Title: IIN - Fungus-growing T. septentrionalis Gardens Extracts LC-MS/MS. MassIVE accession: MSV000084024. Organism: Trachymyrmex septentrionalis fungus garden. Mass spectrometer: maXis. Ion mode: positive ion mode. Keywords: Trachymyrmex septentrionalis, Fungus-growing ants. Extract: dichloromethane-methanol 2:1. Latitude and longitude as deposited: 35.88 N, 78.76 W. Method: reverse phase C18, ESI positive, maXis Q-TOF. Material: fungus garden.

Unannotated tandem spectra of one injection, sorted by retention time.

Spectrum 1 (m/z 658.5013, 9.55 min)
m/z 658.497 (100.0), 656.481 (4.9), 638.955 (2.8), 601.449 (2.8), 547.381 (11.1), 546.379 (33.0), 434.250 (12.1), 301.297 (3.4), 262.121 (3.0), 147.119 (3.2)

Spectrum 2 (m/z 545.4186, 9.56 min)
m/z 543.387 (5.6), 291.881 (4.8), 192.108 (6.9), 191.140 (6.1), 191.105 (100.0), 173.130 (7.9), 161.131 (5.0), 147.040 (9.4), 137.059 (6.1), 113.055 (5.3)

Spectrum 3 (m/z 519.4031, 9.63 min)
m/z 517.399 (16.3), 516.407 (16.0), 484.389 (14.8), 300.069 (14.2), 263.270 (14.0), 211.050 (16.0), 170.051 (13.7), 167.068 (14.8), 153.020 (100.0), 127.041 (32.9)

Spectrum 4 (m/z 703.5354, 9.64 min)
m/z 703.542 (9.6), 425.331 (15.0), 353.264 (8.3), 338.240 (9.3), 337.235 (51.2), 266.174 (12.6), 265.179 (49.2), 193.123 (8.4), 177.089 (100.0), 137.135 (8.7)

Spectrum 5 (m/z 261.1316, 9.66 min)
m/z 261.132 (100.0), 244.112 (7.1), 218.862 (5.8), 105.070 (9.0)

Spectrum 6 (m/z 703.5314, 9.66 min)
m/z 594.405 (43.5), 531.453 (15.3), 425.334 (20.5), 337.238 (49.8), 265.176 (71.0), 249.258 (15.9), 194.117 (19.6), 193.121 (32.2), 178.099 (17.1), 177.089 (100.0)

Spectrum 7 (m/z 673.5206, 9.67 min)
m/z 497.383 (10.3), 425.325 (4.4), 338.241 (8.4), 337.234 (35.0), 266.178 (3.1), 265.177 (20.0), 209.152 (5.1), 193.118 (25.3), 178.091 (9.7), 177.089 (100.0)

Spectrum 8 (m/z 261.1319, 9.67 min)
m/z 261.135 (100.0), 231.894 (9.4), 228.871 (7.0), 190.882 (4.6), 162.094 (4.1), 161.080 (9.0), 158.050 (9.0), 133.031 (8.1), 129.071 (11.4), 105.069 (9.8)

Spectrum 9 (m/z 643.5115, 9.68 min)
m/z 498.383 (5.5), 497.380 (22.2), 365.197 (16.0), 338.234 (8.9), 337.237 (51.6), 265.182 (4.0), 193.121 (55.6), 191.107 (6.0), 178.089 (10.2), 177.089 (100.0)

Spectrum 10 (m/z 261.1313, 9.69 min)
m/z 261.132 (100.0), 259.171 (10.2), 230.858 (9.2), 202.097 (9.2), 166.068 (12.5), 134.089 (11.7), 110.088 (13.4)

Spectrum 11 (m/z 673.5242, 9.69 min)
m/z 558.382 (5.7), 497.373 (6.0), 338.238 (9.1), 337.236 (54.1), 265.179 (43.9), 249.144 (6.6), 209.151 (9.1), 193.121 (44.4), 178.092 (11.2), 177.089 (100.0)

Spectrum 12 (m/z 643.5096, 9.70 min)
m/z 498.385 (5.4), 497.381 (25.9), 366.198 (7.4), 365.193 (33.8), 338.232 (11.4), 337.237 (51.4), 249.144 (6.2), 194.126 (6.5), 193.120 (71.4), 177.090 (100.0)

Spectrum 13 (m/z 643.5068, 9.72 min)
m/z 498.385 (9.1), 497.375 (7.6), 338.232 (6.5), 337.235 (58.1), 279.211 (6.5), 249.148 (9.4), 193.123 (51.4), 179.108 (11.0), 178.089 (7.9), 177.089 (100.0)

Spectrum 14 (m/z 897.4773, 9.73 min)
m/z 675.360 (39.1), 620.292 (15.3), 619.301 (57.4), 564.232 (38.7), 563.223 (100.0), 457.191 (14.3), 415.171 (14.1), 219.176 (15.0), 205.124 (14.2), 163.111 (14.1)

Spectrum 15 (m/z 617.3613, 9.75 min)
m/z 557.995 (18.0), 555.356 (14.2), 540.010 (46.0), 475.174 (14.2), 355.124 (22.8), 351.124 (43.5), 280.063 (18.0), 248.136 (14.2), 219.175 (100.0), 195.061 (18.2)

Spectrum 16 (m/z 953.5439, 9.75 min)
m/z 733.425 (26.3), 731.422 (50.0), 676.361 (37.2), 675.357 (23.0), 620.300 (21.9), 619.298 (56.7), 564.238 (29.2), 563.227 (100.0), 415.177 (41.7), 163.114 (19.6)

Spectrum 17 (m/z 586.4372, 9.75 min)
m/z 586.431 (11.1), 558.019 (12.2), 531.374 (12.5), 530.371 (26.5), 475.314 (37.1), 474.315 (100.0), 419.256 (12.0), 418.252 (44.9), 363.188 (7.5), 362.190 (8.4)

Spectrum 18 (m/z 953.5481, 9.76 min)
m/z 732.422 (24.0), 731.425 (55.6), 675.355 (32.6), 620.302 (32.9), 619.294 (58.6), 564.228 (36.8), 563.222 (100.0), 415.178 (32.9), 205.119 (14.0), 163.117 (25.0)

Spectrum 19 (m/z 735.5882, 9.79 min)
m/z 735.591 (20.7), 652.548 (14.6), 623.455 (17.4), 521.388 (29.4), 409.271 (37.3), 392.258 (26.5), 391.262 (100.0), 279.138 (25.7), 251.137 (14.4), 163.117 (12.8)

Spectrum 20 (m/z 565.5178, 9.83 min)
m/z 565.517 (100.0), 563.534 (7.7), 563.490 (5.3), 563.376 (11.5), 311.313 (5.0), 300.308 (6.6), 264.276 (12.6), 195.135 (5.3), 195.068 (5.2), 138.971 (5.5)

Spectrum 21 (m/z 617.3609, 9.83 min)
m/z 615.560 (12.5), 540.017 (22.7), 517.189 (12.2), 363.276 (13.5), 351.120 (16.7), 333.115 (19.8), 220.172 (20.7), 219.176 (100.0), 203.140 (14.1), 159.122 (15.7)

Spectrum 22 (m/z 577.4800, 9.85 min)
m/z 577.486 (100.0), 575.460 (6.4), 393.190 (5.9), 317.082 (6.1), 269.067 (6.1), 215.057 (5.5), 203.051 (6.4), 165.055 (5.3), 153.094 (8.0), 147.046 (10.3)

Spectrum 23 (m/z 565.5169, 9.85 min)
m/z 565.519 (100.0), 563.524 (7.8), 563.422 (8.1), 327.339 (13.3), 299.305 (6.8), 264.272 (19.8), 238.255 (8.5), 234.223 (11.0), 171.106 (8.6), 95.085 (8.0)

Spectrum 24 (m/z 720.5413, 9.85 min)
m/z 720.536 (100.0), 609.417 (16.6), 608.415 (54.8), 549.403 (7.5), 548.389 (15.7), 496.287 (29.3), 452.304 (10.4), 436.273 (14.9), 324.150 (13.9), 278.139 (9.6)

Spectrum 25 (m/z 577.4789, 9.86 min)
m/z 577.473 (100.0), 575.536 (23.9), 575.467 (25.8), 535.178 (16.1), 505.328 (14.3), 293.033 (15.2), 234.225 (11.5), 219.151 (12.4), 153.095 (14.0), 113.098 (16.7)

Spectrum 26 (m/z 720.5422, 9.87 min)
m/z 720.542 (100.0), 609.418 (35.6), 608.421 (47.6), 548.403 (12.6), 496.295 (35.5), 452.308 (5.8), 436.278 (9.2), 324.142 (13.0), 278.141 (8.4), 234.145 (6.1)

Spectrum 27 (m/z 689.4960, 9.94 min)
m/z 689.491 (100.0), 687.563 (5.4), 686.527 (3.4), 686.469 (3.0), 579.391 (3.0), 578.375 (10.8), 577.371 (25.5), 465.249 (11.5), 215.106 (3.1), 119.092 (2.8)

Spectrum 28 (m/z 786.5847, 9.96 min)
m/z 786.588 (100.0), 784.575 (13.7), 783.881 (4.4), 783.609 (3.4), 675.468 (8.3), 674.457 (10.7), 562.334 (4.8), 560.337 (4.3), 185.079 (4.4), 157.123 (4.0)

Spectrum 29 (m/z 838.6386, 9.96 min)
m/z 838.646 (100.0), 835.686 (5.3), 783.608 (7.2), 761.617 (9.0), 652.490 (6.8), 575.420 (5.3), 560.291 (6.1), 501.314 (6.3), 475.377 (5.5), 298.285 (5.6)

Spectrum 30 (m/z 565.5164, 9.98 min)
m/z 565.513 (100.0), 563.487 (16.8), 563.367 (13.3), 509.269 (10.5), 408.175 (10.2), 267.293 (11.4), 163.112 (10.9), 156.093 (10.1), 127.998 (9.6), 115.981 (10.0)

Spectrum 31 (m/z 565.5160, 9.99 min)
m/z 565.520 (100.0), 563.512 (33.4), 486.290 (12.3), 467.185 (10.6), 293.184 (10.7), 187.044 (10.4), 179.107 (17.1), 160.994 (10.6), 130.999 (10.6), 115.964 (14.6)

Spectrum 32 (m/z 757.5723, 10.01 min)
m/z 757.570 (100.0), 646.443 (7.1), 645.443 (13.9), 516.359 (7.6), 431.251 (5.7), 306.206 (7.5), 276.228 (4.7), 194.996 (5.0), 97.066 (7.2), 95.084 (4.9)

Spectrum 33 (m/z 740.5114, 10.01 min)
m/z 740.514 (72.5), 600.504 (30.0), 600.393 (14.3), 599.505 (100.0), 392.257 (15.4), 307.281 (29.7), 264.291 (14.3), 237.133 (15.0), 161.135 (17.9), 133.071 (16.7)

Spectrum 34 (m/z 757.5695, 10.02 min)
m/z 757.572 (100.0), 733.521 (3.5), 646.455 (5.4), 645.504 (3.3), 645.453 (4.9), 645.418 (6.3), 629.441 (3.5), 515.383 (4.8), 432.266 (4.7), 184.076 (4.2)

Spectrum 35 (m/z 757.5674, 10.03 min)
m/z 757.570 (100.0), 734.013 (11.6), 646.422 (10.3), 645.440 (33.2), 539.355 (10.8), 515.386 (16.7), 338.214 (10.0), 331.241 (8.6), 195.003 (8.3), 163.071 (10.8)

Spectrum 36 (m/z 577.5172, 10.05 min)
m/z 577.515 (94.9), 575.491 (26.8), 575.454 (12.0), 426.794 (11.9), 298.171 (14.7), 297.170 (100.0), 283.099 (11.6), 216.004 (15.1), 174.018 (14.4), 163.007 (14.8)

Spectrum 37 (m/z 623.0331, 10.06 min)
m/z 623.031 (100.0), 558.019 (21.6), 541.002 (11.5), 540.007 (90.9), 477.985 (41.1), 475.998 (24.9), 455.989 (13.5), 415.967 (18.2), 413.970 (10.7), 393.973 (16.7)

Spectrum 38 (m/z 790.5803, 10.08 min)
m/z 790.578 (100.0), 787.605 (13.7), 787.058 (10.0), 786.573 (11.3), 708.970 (5.9), 678.467 (7.9), 577.409 (5.9), 483.268 (6.1), 275.270 (6.6), 109.101 (6.2)

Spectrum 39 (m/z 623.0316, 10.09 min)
m/z 623.033 (79.5), 558.013 (28.8), 541.007 (18.2), 540.004 (100.0), 477.993 (25.0), 475.987 (21.9), 455.988 (19.0), 415.970 (22.5), 393.969 (24.7), 331.952 (18.5)

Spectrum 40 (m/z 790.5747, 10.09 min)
m/z 790.580 (100.0), 788.602 (10.0), 787.587 (8.5), 787.053 (9.2), 786.583 (7.5), 679.471 (6.1), 575.515 (6.1), 548.402 (10.6), 465.260 (7.1), 448.316 (8.2)

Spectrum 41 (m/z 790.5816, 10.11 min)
m/z 790.571 (100.0), 787.583 (36.2), 786.603 (14.7), 786.555 (16.2), 533.435 (9.8), 333.220 (10.4), 305.218 (11.9), 232.111 (11.6), 213.168 (9.8), 205.085 (11.6)

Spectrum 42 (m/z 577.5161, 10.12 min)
m/z 577.518 (100.0), 575.525 (19.2), 574.395 (13.3), 453.317 (15.4), 433.340 (12.7), 352.934 (13.5), 229.059 (13.7), 189.005 (15.2), 171.026 (15.0), 115.963 (12.9)

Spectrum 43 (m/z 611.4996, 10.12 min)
m/z 609.513 (12.5), 609.455 (20.8), 608.492 (14.9), 355.074 (12.6), 334.205 (14.7), 333.207 (100.0), 277.207 (14.8), 177.097 (13.6), 132.023 (17.7), 95.093 (13.6)

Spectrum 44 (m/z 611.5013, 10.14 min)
m/z 357.067 (24.4), 356.070 (18.8), 355.068 (29.9), 344.983 (12.5), 333.203 (100.0), 299.062 (25.7), 285.018 (25.4), 281.056 (20.3), 239.089 (29.7), 221.087 (19.6)

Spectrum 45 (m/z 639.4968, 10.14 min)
m/z 639.490 (100.0), 622.487 (12.6), 554.439 (15.1), 475.456 (12.1), 421.225 (15.4), 363.210 (12.3), 337.279 (19.1), 203.074 (13.2), 190.140 (14.6), 117.959 (12.8)

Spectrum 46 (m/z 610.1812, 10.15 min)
m/z 357.065 (24.4), 356.072 (26.1), 355.069 (100.0), 333.205 (81.1), 299.062 (55.7), 285.013 (56.4), 281.050 (27.0), 266.998 (33.3), 239.095 (42.2), 221.084 (27.8)

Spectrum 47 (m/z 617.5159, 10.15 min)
m/z 615.547 (47.9), 615.140 (100.0), 599.495 (60.3), 540.004 (74.6), 505.350 (49.7), 341.185 (47.9), 175.145 (44.2), 147.128 (47.0), 127.113 (55.3), 99.989 (54.4)

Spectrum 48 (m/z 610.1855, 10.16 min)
m/z 415.031 (29.1), 357.061 (40.8), 355.072 (100.0), 333.205 (53.7), 299.058 (53.7), 286.008 (28.9), 239.100 (30.8), 225.051 (41.6), 167.056 (36.7), 149.043 (29.5)

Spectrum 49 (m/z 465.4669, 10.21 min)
m/z 465.471 (100.0), 345.378 (11.9), 288.049 (11.9), 243.255 (12.8), 239.205 (11.7), 181.166 (10.0), 176.133 (12.2), 137.130 (10.1), 134.989 (17.8), 95.088 (14.7)

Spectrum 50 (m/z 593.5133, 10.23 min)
m/z 591.562 (72.3), 591.519 (100.0), 591.478 (98.7), 590.443 (59.8), 488.464 (57.2), 376.963 (61.8), 197.066 (65.7), 133.983 (61.8), 132.101 (73.0), 115.961 (57.9)

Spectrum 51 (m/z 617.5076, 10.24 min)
m/z 617.508 (100.0), 558.031 (47.7), 552.504 (28.0), 540.004 (95.0), 415.960 (27.2), 387.471 (36.5), 335.255 (35.1), 243.108 (30.5), 206.035 (27.2), 195.175 (31.5)

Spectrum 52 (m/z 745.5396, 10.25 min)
m/z 745.546 (41.2), 743.585 (46.4), 743.542 (59.7), 743.510 (36.0), 601.521 (36.4), 600.512 (61.4), 434.307 (44.8), 433.306 (93.5), 231.143 (34.4), 195.003 (100.0)

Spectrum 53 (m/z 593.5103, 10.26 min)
m/z 593.510 (100.0), 591.545 (6.8), 591.496 (17.4), 531.380 (6.6), 392.395 (6.1), 310.309 (11.4), 196.014 (7.7), 185.010 (6.2), 147.114 (6.4), 135.974 (7.5)

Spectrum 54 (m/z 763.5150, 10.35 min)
m/z 761.591 (11.2), 761.529 (9.4), 665.315 (12.4), 622.477 (12.8), 543.459 (12.4), 495.262 (11.0), 478.346 (8.1), 405.288 (8.1), 102.131 (7.9), 101.071 (100.0)

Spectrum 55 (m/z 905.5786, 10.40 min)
m/z 905.578 (100.0), 903.583 (15.4), 886.539 (7.6), 662.298 (11.4), 631.219 (8.1), 607.253 (7.6), 593.272 (8.0), 339.108 (10.3), 293.101 (8.4), 245.097 (8.0)

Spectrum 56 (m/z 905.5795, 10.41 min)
m/z 905.582 (100.0), 903.591 (15.7), 888.552 (19.9), 845.548 (14.4), 675.321 (18.0), 609.275 (21.2), 593.262 (13.9), 591.262 (14.1), 339.110 (15.0), 321.095 (12.7)

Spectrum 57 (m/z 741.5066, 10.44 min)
m/z 741.507 (100.0), 607.447 (4.8), 601.588 (4.4), 599.566 (4.8), 599.508 (23.2), 426.171 (4.4), 306.300 (4.3), 297.175 (4.8), 194.998 (5.5), 191.102 (5.5)

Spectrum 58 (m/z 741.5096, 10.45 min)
m/z 741.506 (100.0), 683.659 (5.6), 599.505 (20.0), 478.401 (5.4), 462.346 (5.9), 277.167 (5.4), 263.229 (5.3), 234.139 (6.6), 138.133 (5.9), 121.101 (5.0)

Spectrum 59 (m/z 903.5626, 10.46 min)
m/z 903.552 (58.8), 901.571 (28.5), 662.309 (48.6), 661.301 (60.5), 660.288 (21.0), 625.274 (39.1), 624.258 (39.8), 623.240 (25.8), 591.263 (30.1), 575.263 (100.0)

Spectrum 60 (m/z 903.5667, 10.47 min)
m/z 903.562 (100.0), 901.548 (52.4), 661.303 (95.1), 626.269 (70.6), 625.267 (53.8), 624.255 (62.8), 623.257 (75.9), 576.263 (47.0), 563.233 (56.0), 515.244 (50.8)

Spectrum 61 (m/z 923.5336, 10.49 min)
m/z 921.684 (16.0), 920.643 (39.4), 919.662 (22.0), 919.582 (17.6), 646.223 (19.9), 645.230 (63.3), 573.206 (16.7), 571.218 (16.1), 570.210 (49.6), 569.211 (100.0)

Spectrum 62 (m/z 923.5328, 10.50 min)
m/z 923.531 (24.4), 920.659 (20.5), 683.291 (15.9), 646.247 (16.7), 645.251 (31.4), 642.294 (24.0), 641.284 (29.1), 570.237 (30.8), 570.196 (23.2), 569.208 (100.0)

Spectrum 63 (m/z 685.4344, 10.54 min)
m/z 685.433 (100.0), 666.597 (11.5), 648.605 (14.2), 634.791 (11.8), 616.509 (41.1), 615.487 (63.7), 375.241 (11.4), 245.225 (15.0), 132.105 (11.6), 117.959 (13.1)

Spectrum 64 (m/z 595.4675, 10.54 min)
m/z 593.554 (15.7), 592.479 (5.1), 574.968 (5.7), 434.252 (5.5), 318.177 (18.1), 317.173 (100.0), 311.321 (6.1), 193.081 (5.7), 175.011 (5.2), 100.113 (7.1)

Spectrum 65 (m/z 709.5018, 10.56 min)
m/z 664.468 (9.0), 663.467 (10.6), 642.512 (48.4), 641.569 (9.1), 641.516 (100.0), 599.570 (8.6), 551.326 (14.1), 496.283 (14.4), 495.272 (23.2), 147.076 (8.9)

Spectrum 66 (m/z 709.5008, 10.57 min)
m/z 707.606 (17.9), 707.369 (14.8), 706.591 (27.2), 663.447 (22.4), 643.516 (24.4), 642.519 (85.7), 641.507 (100.0), 607.397 (17.5), 551.334 (51.4), 495.262 (25.2)

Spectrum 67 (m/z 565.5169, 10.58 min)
m/z 565.516 (100.0), 563.474 (3.4), 563.368 (4.4), 562.334 (4.2), 523.405 (3.0), 500.297 (4.3), 479.994 (4.3), 282.278 (3.9), 201.017 (11.5), 147.117 (5.5)

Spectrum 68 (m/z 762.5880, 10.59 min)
m/z 762.582 (100.0), 759.605 (15.1), 694.574 (16.5), 621.490 (13.6), 606.467 (35.3), 600.513 (15.4), 599.503 (21.7), 492.336 (29.6), 457.231 (14.2), 269.208 (14.2)

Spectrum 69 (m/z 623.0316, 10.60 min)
m/z 623.031 (100.0), 621.508 (31.1), 558.019 (28.3), 541.013 (12.6), 540.008 (80.0), 477.986 (25.9), 457.979 (9.0), 413.978 (11.5), 393.966 (12.7), 351.961 (14.7)

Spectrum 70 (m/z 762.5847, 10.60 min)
m/z 762.584 (100.0), 759.644 (13.7), 759.565 (25.7), 650.454 (22.8), 606.488 (25.5), 604.465 (13.7), 495.340 (12.7), 347.287 (13.4), 164.010 (41.0), 120.990 (13.5)

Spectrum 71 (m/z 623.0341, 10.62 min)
m/z 623.030 (100.0), 621.505 (36.5), 558.011 (16.9), 539.998 (85.6), 477.989 (33.8), 475.995 (15.3), 415.975 (17.1), 413.980 (19.6), 331.957 (20.3), 248.978 (12.4)

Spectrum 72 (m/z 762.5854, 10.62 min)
m/z 762.586 (100.0), 650.465 (24.3), 607.472 (21.8), 494.351 (38.0), 448.337 (16.4), 324.143 (17.2), 195.001 (32.2), 188.149 (16.4), 176.030 (15.4), 120.968 (19.8)

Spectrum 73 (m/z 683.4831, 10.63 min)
m/z 681.478 (10.5), 617.499 (12.2), 616.569 (9.7), 616.497 (41.6), 615.493 (100.0), 481.267 (7.4), 313.281 (7.1), 238.115 (8.6), 237.116 (7.9), 173.121 (10.5)

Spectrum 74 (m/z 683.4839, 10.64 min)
m/z 617.519 (15.3), 616.499 (56.2), 615.493 (100.0), 359.256 (13.5), 343.225 (10.2), 314.290 (16.1), 237.108 (11.7), 193.122 (16.4), 165.042 (10.5), 155.104 (9.7)

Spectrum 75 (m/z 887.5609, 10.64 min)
m/z 887.556 (100.0), 719.479 (19.5), 705.491 (24.4), 594.325 (17.1), 594.280 (17.4), 593.273 (78.7), 592.254 (34.1), 551.229 (16.7), 533.241 (18.6), 339.372 (16.9)

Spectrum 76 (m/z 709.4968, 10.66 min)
m/z 707.535 (12.9), 707.124 (10.8), 706.547 (12.5), 706.478 (13.4), 663.459 (11.2), 643.505 (12.5), 642.510 (30.1), 641.511 (100.0), 608.390 (9.1), 303.155 (10.9)

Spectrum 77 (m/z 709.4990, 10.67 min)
m/z 706.464 (13.8), 705.490 (6.7), 644.510 (6.8), 643.512 (6.5), 642.510 (54.9), 641.511 (100.0), 495.270 (21.8), 431.306 (6.9), 331.197 (7.7), 274.075 (7.6)

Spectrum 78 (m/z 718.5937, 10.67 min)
m/z 718.597 (100.0), 715.586 (4.5), 498.285 (5.3), 493.372 (5.7), 482.447 (5.1), 461.206 (4.7), 312.262 (4.7), 218.171 (5.0), 211.025 (4.9), 183.049 (4.8)

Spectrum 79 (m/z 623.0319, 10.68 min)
m/z 623.040 (92.4), 558.016 (55.3), 541.012 (29.3), 540.005 (100.0), 477.986 (20.1), 475.996 (25.1), 455.981 (33.6), 415.977 (23.9), 413.975 (20.0), 393.973 (35.5)

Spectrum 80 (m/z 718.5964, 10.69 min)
m/z 718.596 (100.0), 716.554 (6.1), 461.210 (10.2), 437.207 (7.6), 355.068 (6.8), 279.055 (6.7), 195.005 (13.6), 171.001 (8.0), 127.113 (6.9), 120.965 (6.5)

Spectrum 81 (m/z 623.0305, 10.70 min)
m/z 623.035 (100.0), 559.027 (10.0), 558.022 (27.4), 541.011 (11.8), 540.005 (59.2), 477.984 (17.2), 475.995 (15.9), 455.989 (14.6), 393.978 (20.0), 329.968 (8.9)

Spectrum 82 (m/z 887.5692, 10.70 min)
m/z 887.576 (100.0), 883.596 (15.6), 611.310 (16.1), 610.287 (17.6), 609.262 (31.2), 593.280 (19.0), 592.276 (18.6), 533.045 (19.7), 520.241 (17.7), 148.089 (15.8)

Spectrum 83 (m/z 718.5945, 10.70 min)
m/z 716.565 (99.3), 715.560 (100.0), 622.549 (57.9), 521.465 (62.2), 505.430 (61.5), 476.368 (85.7), 439.270 (52.1), 405.232 (71.4), 207.100 (50.7), 97.107 (69.3)

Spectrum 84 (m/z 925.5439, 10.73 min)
m/z 925.549 (100.0), 908.536 (24.1), 907.538 (27.0), 628.268 (52.8), 627.260 (48.0), 597.238 (12.3), 543.248 (12.2), 542.228 (27.6), 541.213 (12.5), 527.207 (29.0)

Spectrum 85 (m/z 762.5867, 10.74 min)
m/z 762.589 (100.0), 732.588 (28.2), 731.573 (36.9), 650.461 (41.7), 621.471 (18.3), 606.475 (31.8), 538.338 (15.3), 494.354 (25.5), 306.141 (26.1), 195.005 (14.8)

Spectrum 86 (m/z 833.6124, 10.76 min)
m/z 833.612 (100.0), 831.608 (22.3), 503.129 (16.3), 373.253 (14.1), 362.962 (13.2), 359.027 (21.5), 356.074 (13.5), 347.231 (13.1), 285.097 (20.8), 267.092 (29.5)

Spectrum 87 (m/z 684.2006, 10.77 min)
m/z 400.988 (23.8), 359.032 (100.0), 343.017 (44.6), 341.020 (22.4), 299.064 (22.9), 267.001 (34.7), 241.113 (23.4), 239.096 (19.6), 227.039 (21.3), 148.067 (20.0)

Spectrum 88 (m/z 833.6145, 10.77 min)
m/z 831.583 (54.9), 429.082 (17.9), 355.080 (26.1), 285.099 (100.0), 281.053 (21.4), 268.093 (14.7), 267.092 (26.4), 221.083 (27.4), 207.038 (14.5), 95.089 (16.1)

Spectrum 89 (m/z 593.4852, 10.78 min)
m/z 591.562 (9.3), 590.765 (10.2), 590.655 (12.6), 533.243 (12.6), 316.199 (70.5), 315.192 (100.0), 191.173 (11.7), 184.811 (16.4), 175.165 (12.3), 147.119 (9.6)

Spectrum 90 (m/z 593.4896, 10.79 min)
m/z 593.494 (12.3), 591.508 (5.2), 590.554 (8.8), 590.477 (5.3), 572.533 (7.7), 504.249 (5.3), 317.179 (5.7), 316.194 (19.5), 315.190 (100.0), 98.107 (6.2)

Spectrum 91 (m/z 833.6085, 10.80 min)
m/z 833.607 (100.0), 831.606 (36.9), 774.593 (21.1), 773.588 (22.5), 721.475 (25.5), 299.068 (16.4), 285.096 (52.2), 267.086 (62.6), 225.041 (13.9), 221.085 (21.6)

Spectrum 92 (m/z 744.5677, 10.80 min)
m/z 699.555 (3.8), 678.589 (3.7), 677.582 (36.4), 676.669 (4.6), 676.581 (100.0), 426.339 (4.0), 338.262 (4.3), 171.100 (3.7), 164.928 (4.3), 137.134 (4.6)

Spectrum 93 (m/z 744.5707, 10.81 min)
m/z 742.605 (5.7), 741.440 (4.5), 699.567 (6.9), 698.571 (7.2), 678.611 (8.6), 677.586 (47.1), 676.585 (100.0), 622.513 (4.9), 440.401 (5.0), 349.212 (6.1)

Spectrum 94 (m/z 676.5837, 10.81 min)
m/z 676.577 (100.0), 674.640 (9.6), 338.270 (7.1), 209.087 (6.8), 181.081 (6.9), 178.972 (7.0), 164.963 (12.0), 125.072 (7.7), 115.955 (6.6), 110.075 (9.2)

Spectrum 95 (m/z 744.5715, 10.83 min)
m/z 742.567 (9.1), 677.577 (72.3), 676.588 (100.0), 676.224 (9.3), 666.928 (11.0), 494.339 (9.1), 433.228 (9.6), 349.199 (18.4), 321.201 (10.5), 149.089 (10.5)

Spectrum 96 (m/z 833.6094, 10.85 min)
m/z 833.608 (100.0), 831.661 (15.8), 831.598 (59.5), 720.483 (14.4), 719.462 (10.5), 661.468 (10.6), 378.261 (11.3), 353.201 (11.6), 267.092 (35.2), 221.086 (22.0)

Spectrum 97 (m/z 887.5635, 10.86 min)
m/z 887.562 (99.6), 885.549 (100.0), 827.550 (12.7), 610.278 (16.7), 609.351 (12.2), 609.195 (11.7), 593.280 (36.9), 593.223 (12.0), 592.266 (19.8), 512.675 (12.8)

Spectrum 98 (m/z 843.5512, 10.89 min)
m/z 843.550 (22.0), 841.658 (22.3), 841.618 (20.1), 840.681 (30.0), 676.596 (19.6), 566.264 (44.1), 565.244 (100.0), 504.255 (36.9), 503.246 (42.1), 329.217 (17.7)

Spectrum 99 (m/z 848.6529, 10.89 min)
m/z 848.661 (100.0), 846.620 (9.9), 845.608 (12.5), 787.604 (9.9), 629.502 (8.2), 305.199 (8.9), 303.193 (12.4), 298.270 (7.9), 185.148 (8.2), 147.107 (9.3)

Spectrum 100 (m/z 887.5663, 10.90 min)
m/z 887.561 (100.0), 885.598 (2.7), 885.542 (6.4), 828.560 (5.0), 827.544 (5.6), 594.271 (3.8), 593.272 (6.3), 592.266 (3.9), 575.281 (4.2), 533.272 (2.6)

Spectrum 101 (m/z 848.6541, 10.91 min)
m/z 848.660 (100.0), 846.630 (10.4), 845.603 (14.4), 844.656 (6.5), 822.588 (4.8), 675.501 (7.1), 567.251 (6.4), 289.172 (5.8), 233.078 (4.9), 152.072 (5.8)

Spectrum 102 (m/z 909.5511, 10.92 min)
m/z 909.550 (100.0), 663.339 (13.7), 663.308 (16.0), 662.292 (13.3), 599.225 (7.8), 577.297 (8.3), 576.263 (13.0), 575.264 (7.9), 517.257 (16.8), 167.059 (8.0)

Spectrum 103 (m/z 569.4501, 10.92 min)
m/z 569.458 (100.0), 567.563 (20.1), 567.249 (18.4), 567.209 (11.6), 547.370 (12.5), 348.990 (14.6), 305.234 (11.3), 231.035 (10.7), 217.122 (11.4), 120.077 (13.3)

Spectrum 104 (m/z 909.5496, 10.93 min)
m/z 909.551 (100.0), 906.547 (6.0), 905.580 (6.9), 872.611 (6.6), 664.329 (11.6), 663.285 (7.4), 662.314 (11.2), 643.239 (5.2), 576.267 (6.2), 505.332 (6.1)

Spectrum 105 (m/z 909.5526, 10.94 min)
m/z 909.552 (100.0), 905.583 (8.1), 669.469 (5.6), 662.304 (10.1), 587.227 (7.6), 577.272 (5.1), 540.273 (4.7), 539.238 (4.8), 516.243 (6.1), 313.276 (5.0)

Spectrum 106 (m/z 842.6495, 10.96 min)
m/z 842.643 (100.0), 840.621 (19.7), 839.680 (8.7), 839.514 (10.1), 730.520 (12.7), 729.514 (7.0), 566.264 (17.8), 565.248 (40.8), 504.247 (23.4), 503.247 (14.0)

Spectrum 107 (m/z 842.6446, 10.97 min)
m/z 842.643 (100.0), 840.639 (8.0), 839.612 (6.4), 730.516 (18.9), 646.594 (5.4), 566.260 (9.6), 565.245 (17.0), 522.259 (5.3), 521.237 (6.9), 503.238 (20.0)

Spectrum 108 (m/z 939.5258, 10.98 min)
m/z 939.529 (40.9), 814.552 (19.3), 814.513 (29.0), 813.533 (100.0), 662.227 (31.7), 661.237 (41.7), 573.220 (25.1), 537.249 (19.5), 535.226 (86.2), 491.241 (23.7)

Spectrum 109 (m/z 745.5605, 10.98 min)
m/z 745.555 (100.0), 743.552 (4.3), 635.446 (8.8), 634.443 (15.3), 633.429 (30.2), 523.321 (4.1), 521.310 (5.7), 195.008 (4.1), 184.070 (3.2), 110.062 (4.2)

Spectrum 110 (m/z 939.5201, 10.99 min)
m/z 939.515 (57.8), 836.521 (32.1), 814.530 (69.9), 813.540 (98.8), 661.225 (55.6), 557.217 (37.0), 536.240 (50.7), 535.229 (100.0), 513.220 (35.3), 491.241 (32.1)

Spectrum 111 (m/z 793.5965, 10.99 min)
m/z 793.605 (100.0), 790.103 (17.2), 514.352 (20.2), 513.351 (39.4), 365.965 (18.6), 225.045 (16.4), 184.105 (19.2), 184.077 (18.0), 137.129 (19.2), 137.096 (16.6)

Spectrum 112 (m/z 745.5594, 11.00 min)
m/z 745.554 (100.0), 743.665 (4.6), 676.586 (4.7), 635.430 (4.7), 634.435 (8.1), 633.431 (37.4), 522.317 (10.5), 521.443 (4.8), 521.313 (11.0), 223.058 (4.9)

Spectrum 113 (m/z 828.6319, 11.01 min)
m/z 828.627 (100.0), 576.428 (12.5), 575.430 (16.9), 392.284 (23.1), 391.280 (57.3), 378.280 (8.6), 322.216 (9.3), 194.128 (11.5), 179.104 (13.4), 135.117 (13.3)

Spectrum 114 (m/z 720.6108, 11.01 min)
m/z 720.611 (100.0), 718.607 (11.4), 717.587 (25.2), 621.489 (10.3), 598.480 (9.9), 475.437 (10.3), 463.298 (13.5), 338.357 (10.5), 155.008 (13.2), 95.077 (15.2)

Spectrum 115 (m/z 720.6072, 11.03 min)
m/z 720.611 (100.0), 718.454 (17.7), 717.589 (10.0), 717.456 (12.3), 651.230 (10.0), 583.276 (8.5), 442.316 (8.9), 412.422 (7.0), 317.251 (7.7), 205.123 (7.2)

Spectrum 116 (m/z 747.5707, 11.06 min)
m/z 747.576 (100.0), 745.560 (66.1), 636.449 (7.6), 635.446 (40.7), 634.436 (9.0), 633.445 (13.2), 523.322 (7.4), 521.336 (5.5), 521.301 (4.9), 351.222 (4.7)

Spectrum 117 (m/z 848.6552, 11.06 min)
m/z 848.648 (100.0), 846.655 (65.0), 846.556 (9.8), 845.645 (33.3), 788.593 (14.3), 520.331 (13.9), 505.244 (9.5), 369.210 (8.4), 351.214 (8.4), 187.144 (8.4)

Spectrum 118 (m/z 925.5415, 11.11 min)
m/z 925.546 (86.3), 923.535 (41.1), 907.545 (27.9), 684.290 (24.0), 683.303 (26.0), 647.248 (36.1), 646.239 (32.7), 645.236 (100.0), 627.237 (52.1), 597.254 (22.6)
